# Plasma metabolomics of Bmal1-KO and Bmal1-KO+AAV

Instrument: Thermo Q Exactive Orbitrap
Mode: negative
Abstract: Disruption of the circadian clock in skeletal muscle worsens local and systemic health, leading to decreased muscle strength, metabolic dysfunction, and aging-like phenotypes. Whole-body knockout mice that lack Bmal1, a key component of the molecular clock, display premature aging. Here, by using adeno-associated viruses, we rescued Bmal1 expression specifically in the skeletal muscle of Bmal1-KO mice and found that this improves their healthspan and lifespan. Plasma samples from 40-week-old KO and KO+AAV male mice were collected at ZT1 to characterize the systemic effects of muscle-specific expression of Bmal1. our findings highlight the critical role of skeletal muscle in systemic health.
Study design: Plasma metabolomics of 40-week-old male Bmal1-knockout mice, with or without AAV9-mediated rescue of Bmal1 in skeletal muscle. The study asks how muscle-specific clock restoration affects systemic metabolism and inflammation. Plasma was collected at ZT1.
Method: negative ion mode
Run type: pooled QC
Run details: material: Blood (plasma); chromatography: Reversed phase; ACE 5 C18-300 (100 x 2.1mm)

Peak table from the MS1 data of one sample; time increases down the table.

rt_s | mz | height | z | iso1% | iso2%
552 | 394.890 | 2.6e4 | - | - | -
552 | 160.842 | 2.5e4 | - | - | -
552 | 188.933 | 2.4e4 | - | - | -
552 | 326.903 | 2.3e4 | - | - | -
552 | 240.911 | 2.2e4 | - | - | -
552 | 162.839 | 2.1e4 | - | - | -
552 | 170.871 | 2.0e4 | - | - | -
552 | 136.910 | 1.9e4 | - | - | -
552 | 361.223 | 5.2e4 | - | - | -
552 | 213.113 | 3.3e4 | 1 | 8 | -
552 | 215.128 | 2.7e4 | - | - | -
553 | 231.160 | 3.3e4 | 1 | 9 | -
553 | 136.910 | 1.9e4 | - | - | -
553 | 257.102 | 1.9e4 | - | - | -
554 | 92.007 | 6.8e4 | - | - | -
556 | 127.076 | 3.8e4 | - | - | -
556 | 149.024 | 5.7e4 | - | - | -
557 | 170.944 | 3.6e4 | - | - | -
557 | 199.097 | 1.4e5 | 1 | 13 | -
558 | 92.007 | 6.9e4 | - | - | -
558 | 303.090 | 2.5e4 | - | - | -
558 | 267.085 | 1.9e4 | - | - | -
558 | 234.096 | 7.1e4 | - | - | -
558 | 175.062 | 3.8e4 | 1 | 7 | -
559 | 174.056 | 6.0e4 | - | - | -
560 | 172.958 | 2.8e4 | - | - | -
560 | 162.839 | 2.1e4 | - | - | -
560 | 92.007 | 6.9e4 | - | - | -
560 | 164.035 | 4.1e4 | 1 | 19 | -
560 | 409.178 | 2.2e4 | 1 | 31 | -
560 | 319.118 | 1.4e5 | 1 | 19 | -
560 | 250.124 | 1.0e5 | - | - | -
561 | 248.112 | 5.0e4 | - | - | -
561 | 387.106 | 2.4e4 | - | - | -
562 | 173.118 | 1.2e5 | 1 | 10 | -
563 | 96.969 | 8.7e4 | - | - | -
563 | 180.900 | 4.9e4 | - | - | -
563 | 162.839 | 4.0e4 | - | - | -
563 | 160.842 | 4.0e4 | - | - | -
563 | 170.871 | 3.1e4 | - | - | -
563 | 188.933 | 2.4e4 | - | - | -
563 | 172.868 | 2.1e4 | - | - | -
563 | 191.931 | 2.0e4 | - | - | -
563 | 277.067 | 7.1e4 | 1 | 15 | -
563 | 125.097 | 3.7e4 | - | - | -
563 | 345.054 | 1.9e4 | - | - | -
563 | 271.050 | 1.9e4 | - | - | -
564 | 102.949 | 4.9e4 | - | - | -
564 | 144.943 | 3.1e4 | - | - | -
564 | 136.910 | 2.6e4 | - | - | -
564 | 240.911 | 2.3e4 | - | - | -
564 | 126.881 | 2.2e4 | - | - | -
564 | 193.050 | 2.1e4 | - | - | -
564 | 90.027 | 4.4e4 | - | - | -
564 | 139.113 | 2.7e4 | - | - | -
565 | 427.073 | 4.5e4 | 1 | 20 | 12
565 | 269.101 | 2.1e4 | - | - | -
565 | 249.964 | 1.8e4 | - | - | -
566 | 409.178 | 6.3e4 | 1 | 31 | -
567 | 175.097 | 4.2e4 | - | - | -
567 | 213.074 | 7.2e4 | 1 | 13 | -
567 | 239.091 | 2.3e4 | - | - | -
567 | 243.123 | 4.1e4 | 1 | 16 | -
568 | 231.123 | 3.3e4 | - | - | -
568 | 92.007 | 7.0e4 | - | - | -
570 | 229.144 | 3.0e4 | 1 | 19 | -
570 | 180.899 | 3.7e4 | - | - | -
570 | 136.910 | 2.3e4 | - | - | -
570 | 170.871 | 2.1e4 | - | - | -
570 | 160.842 | 1.9e4 | - | - | -
571 | 310.931 | 6.3e4 | - | - | -
571 | 223.028 | 3.2e4 | - | - | -
571 | 163.040 | 1.9e4 | - | - | -
572 | 241.039 | 3.8e4 | - | - | -
572 | 199.097 | 8.4e4 | - | - | -
572 | 197.082 | 4.9e4 | 1 | 12 | -
574 | 92.007 | 6.8e4 | - | - | -
574 | 245.139 | 4.2e4 | 1 | 15 | -
575 | 514.284 | 3.1e4 | 1 | 31 | -
576 | 173.082 | 1.5e5 | 1 | 9 | -
576 | 241.069 | 1.8e4 | - | - | -
576 | 142.996 | 5.2e4 | - | - | -
576 | 217.108 | 2.2e4 | - | - | -
577 | 214.145 | 1.0e5 | 1 | 15 | -
577 | 582.880 | 2.3e4 | - | - | -
578 | 343.212 | 2.9e4 | - | - | -
578 | 255.085 | 2.7e4 | - | - | -
578 | 259.155 | 2.1e4 | - | - | -
579 | 209.081 | 2.4e4 | - | - | -
579 | 183.102 | 1.8e4 | - | - | -
580 | 227.092 | 1.6e5 | 1 | 12 | -
580 | 269.102 | 2.5e4 | - | - | -
580 | 257.101 | 4.6e4 | - | - | -
580 | 225.074 | 7.7e4 | 1 | 12 | -
580 | 160.040 | 5.1e4 | - | - | -
581 | 193.050 | 2.4e4 | - | - | -
581 | 221.082 | 2.2e4 | - | - | -
582 | 113.989 | 1.2e5 | - | - | -
582 | 245.139 | 3.6e4 | - | - | -
582 | 180.899 | 3.9e4 | - | - | -
